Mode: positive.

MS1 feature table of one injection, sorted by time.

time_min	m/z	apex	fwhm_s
15.90	727.430	3.2e1	4
15.90	570.469	2.9e1	4
15.90	657.605	2.0e1	4
15.90	721.470	1.9e1	4
15.91	592.572	8.0e1	7
15.91	576.531	5.9e1	5
15.91	568.573	5.2e1	6
15.91	616.568	4.6e1	18
15.91	573.491	3.1e1	3
15.91	628.572	3.0e1	4
15.91	661.631	2.9e1	3
15.91	665.645	2.6e1	5
15.91	583.587	2.1e1	4
15.91	552.538	7.6e1	18
15.91	689.478	7.3e1	5
15.91	622.607	6.7e1	7
15.91	618.587	5.9e1	5
15.91	648.633	5.3e1	15
15.91	624.629	5.2e1	11
15.91	659.617	2.5e1	7
15.91	142.994	2.2e1	15
15.91	653.661	2.1e1	5
15.91	528.535	2.1e1	4
15.92	564.548	6.2e1	3
15.92	590.557	6.1e1	3
15.92	441.334	2.4e1	5
15.92	663.435	2.3e1	6
15.93	576.546	5.6e1	2
15.93	380.203	5.2e1	4
15.93	145.958	2.6e1	8
15.93	672.637	2.3e1	6
15.93	689.656	1.9e1	2
15.93	521.481	1.7e1	4
15.93	708.702	1.6e1	4
15.94	507.273	2.0e1	4
15.94	357.251	1.7e1	5
15.95	578.554	7.6e1	51
15.95	550.524	6.5e1	29
15.95	634.613	5.9e1	20
15.96	590.551	5.7e1	10
15.96	650.641	4.2e1	3
15.96	522.498	3.7e1	7
15.96	534.497	3.7e1	5
15.96	674.636	3.5e1	5
15.96	186.982	3.1e1	4
15.96	391.291	2.1e1	4
15.96	453.775	2.0e1	6
15.97	144.983	6.6e1	5
15.97	610.606	5.3e1	6
15.97	581.574	3.9e1	12
15.97	146.981	3.9e1	11
15.97	560.506	3.3e1	3
15.97	535.485	2.6e1	8
15.97	103.956	2.6e1	16
15.97	671.604	2.2e1	5
15.97	596.598	5.2e1	11
15.97	498.487	3.2e1	14
15.97	645.590	3.0e1	3
15.97	684.625	2.4e1	3
15.98	602.546	4.8e1	8
15.98	660.629	4.7e1	5
15.98	656.590	3.6e1	8
15.98	773.506	2.9e1	4
15.98	569.572	2.5e1	6
15.98	383.305	2.2e1	3
15.98	587.512	2.1e1	5
15.99	604.572	5.5e1	6
15.99	676.653	5.4e1	7
15.99	141.982	4.6e1	16
15.99	674.645	4.3e1	5
15.99	692.696	3.9e1	7
15.99	546.479	2.9e1	5
15.99	686.650	2.7e1	4
15.99	506.465	2.1e1	5
16.00	600.538	4.3e1	10
16.00	690.673	3.7e1	7
16.00	534.485	3.2e1	5
16.00	716.693	2.3e1	2
16.00	507.255	2.1e1	4
16.00	583.598	2.0e1	4
16.00	933.625	1.9e1	6
16.01	588.539	4.8e1	8
16.01	662.635	4.7e1	8
16.01	286.303	4.5e1	4
16.01	619.591	3.9e1	12
16.01	589.536	3.6e1	7
16.01	586.524	3.3e1	8
16.01	496.457	3.2e1	5
16.01	145.953	2.9e1	4
16.01	672.623	2.8e1	5
16.02	606.589	6.9e1	17
16.02	538.519	5.7e1	4
16.02	664.652	5.0e1	7
16.02	471.250	3.8e1	4
16.02	617.559	3.6e1	3
16.02	677.663	2.3e1	6
16.02	574.531	3.7e1	4
16.02	633.604	3.7e1	8
16.02	666.662	3.2e1	5
16.02	661.620	3.1e1	6
